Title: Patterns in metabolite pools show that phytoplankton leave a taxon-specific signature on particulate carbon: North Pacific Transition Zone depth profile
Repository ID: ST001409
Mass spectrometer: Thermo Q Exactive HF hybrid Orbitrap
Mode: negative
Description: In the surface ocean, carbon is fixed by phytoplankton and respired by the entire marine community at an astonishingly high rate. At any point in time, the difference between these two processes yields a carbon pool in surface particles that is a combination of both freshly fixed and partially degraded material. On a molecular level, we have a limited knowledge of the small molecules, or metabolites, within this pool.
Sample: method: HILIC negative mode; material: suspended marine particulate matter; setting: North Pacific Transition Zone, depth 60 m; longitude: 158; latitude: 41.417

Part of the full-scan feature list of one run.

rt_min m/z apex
16.49 158.008 1.6e5
16.49 110.925 1.5e5
16.49 226.054 1.2e5
16.50 165.019 9.9e4
16.50 336.835 8.9e4
16.53 61.027 3.3e5
16.53 60.957 1.9e5
16.55 143.915 1.8e5
16.58 99.925 1.9e5
16.58 117.928 1.5e5
16.58 85.028 1.1e5
16.59 60.974 1.7e5
16.59 97.040 1.0e5
16.61 116.906 1.4e5
16.62 314.866 1.2e5
16.62 216.830 8.5e4
16.65 122.035 2.4e5
16.65 213.073 1.1e5
16.67 79.956 1.0e5
16.70 61.004 2.9e5
16.70 104.985 1.1e5
16.72 227.538 2.3e5
16.73 129.091 1.1e5
16.75 150.067 1.9e5
16.75 147.067 1.4e5
16.75 100.039 9.6e4
16.76 61.036 2.4e5
16.76 157.051 2.1e5
16.76 163.062 1.9e5
16.76 60.974 1.7e5
16.76 159.067 1.7e5
16.76 61.009 1.6e5
16.76 133.051 1.6e5
16.76 110.035 1.3e5
16.78 65.013 2.5e5
16.78 120.056 2.4e5
16.78 124.051 1.6e5
16.78 195.931 1.2e5
16.78 110.925 1.0e5
16.78 138.019 1.0e5
16.78 111.019 1.0e5
16.81 194.931 3.8e5
16.81 61.027 3.3e5
16.82 184.007 1.3e5
16.84 60.957 3.4e5
16.84 61.009 2.0e5
16.84 117.018 1.4e5
16.87 117.040 1.8e5
16.87 137.035 1.0e5
16.87 103.988 9.1e4
16.88 157.015 2.0e5
16.88 171.138 1.5e5
16.90 72.992 1.1e5
16.91 118.040 2.0e5
16.91 130.040 1.9e5
16.91 159.067 1.3e5
16.91 162.067 1.2e5
16.91 74.024 1.0e5
16.93 60.968 3.2e5
16.93 99.019 1.6e5
16.94 60.974 1.7e5
16.94 147.067 1.5e5
16.94 108.019 1.4e5
16.96 164.934 1.2e5
16.97 88.987 7.5e4
16.99 61.027 3.0e5
16.99 60.957 2.3e5
16.99 138.066 9.0e4
17.02 72.992 1.2e5
17.03 226.054 1.4e5
17.05 105.935 1.6e5
17.05 129.055 1.3e5
17.05 118.903 1.1e5
17.06 60.870 4.7e5
17.06 61.036 2.6e5
17.08 60.947 3.0e5
17.08 132.867 2.6e5
17.08 134.864 1.8e5
17.08 195.931 1.2e5
17.11 154.905 1.0e5
17.12 82.029 3.4e5
17.12 150.067 2.9e5
17.12 81.045 2.5e5
17.12 86.024 2.4e5
17.12 147.067 2.0e5
17.12 97.040 1.8e5
17.12 172.062 9.9e4
17.12 167.057 9.0e4
17.14 131.036 4.2e5
17.14 148.051 3.3e5
17.14 134.035 3.1e5
17.14 163.062 3.0e5
17.14 121.051 3.0e5
17.14 118.040 2.8e5
17.14 120.056 2.7e5
17.14 105.045 2.6e5
17.14 171.067 2.4e5
17.14 157.051 2.3e5
17.14 133.051 2.2e5
17.14 130.040 2.2e5
17.14 90.009 2.0e5
17.14 160.979 1.7e5
17.14 177.078 1.7e5
17.14 189.078 1.5e5
17.14 108.019 1.3e5
17.14 138.066 1.1e5
17.14 152.947 7.4e4
17.16 184.007 1.0e5
17.20 61.003 2.7e5
17.20 60.979 1.5e5
17.23 64.000 1.3e5
17.25 61.027 3.7e5
17.25 135.982 1.0e5
17.26 72.992 1.1e5
17.26 143.071 9.0e4
17.28 101.035 1.5e5
17.28 118.903 1.1e5
17.29 65.013 2.5e5
17.31 163.062 2.3e5
17.31 90.009 1.4e5
17.31 158.008 1.1e5
17.32 60.980 2.3e5
17.32 144.056 1.1e5
17.32 110.925 8.8e4
17.34 61.017 4.0e5
17.34 145.051 3.6e5
17.34 92.024 3.1e5
17.34 136.051 2.5e5
17.34 138.066 1.7e5
17.34 121.040 1.3e5
17.34 97.040 9.7e4
17.35 61.004 2.0e5
17.35 133.051 1.6e5
17.35 162.067 1.1e5
17.35 91.039 7.8e4
17.37 227.535 1.7e5
17.37 175.062 1.7e5
17.37 129.091 1.2e5
17.37 125.035 1.0e5
17.37 111.019 9.2e4
17.38 61.009 1.7e5
17.40 61.998 1.7e5
17.40 98.973 1.4e5
17.41 227.538 2.1e5
17.43 61.027 3.6e5
17.43 61.004 2.4e5
17.43 216.830 1.2e5
17.47 158.008 1.0e5
17.50 116.934 4.3e5
17.50 223.798 1.4e5
17.50 91.039 1.0e5
17.52 61.018 3.9e5
17.52 60.957 3.3e5
17.52 61.036 2.7e5
17.52 60.979 2.2e5
17.52 162.893 1.0e5
17.52 225.796 9.7e4
17.53 129.091 1.5e5
17.56 227.539 1.8e5
17.56 163.062 1.6e5
17.56 226.054 1.3e5
17.56 97.040 7.4e4
17.58 93.960 1.3e5
17.58 103.988 8.9e4
17.59 130.040 1.5e5
17.59 98.973 1.5e5
17.59 104.985 1.2e5
17.59 152.917 1.0e5
17.61 60.974 1.9e5
17.64 82.040 2.1e5
17.64 110.035 1.7e5
17.65 91.039 9.1e4
17.67 112.985 1.3e5
17.69 61.002 3.9e5
17.72 81.045 1.4e5
17.73 61.010 1.7e5
17.75 117.928 3.5e5
17.75 143.915 2.9e5
17.75 98.024 1.6e5
17.75 158.008 1.2e5
17.75 171.139 9.9e4
17.75 98.973 9.6e4
17.78 105.045 2.6e5
17.78 134.894 2.4e5
17.78 120.056 2.3e5
17.78 133.051 1.8e5
17.78 61.008 1.8e5
17.79 60.870 4.6e5
17.79 165.019 2.0e5
17.81 99.925 3.5e5
17.81 118.903 1.3e5
17.82 60.967 3.1e5
17.84 117.018 1.3e5
17.85 173.104 4.5e5
17.85 226.054 8.8e4
17.87 61.036 3.2e5
17.87 121.051 2.3e5
17.87 60.974 2.0e5
17.87 60.979 1.9e5
17.87 107.024 1.7e5
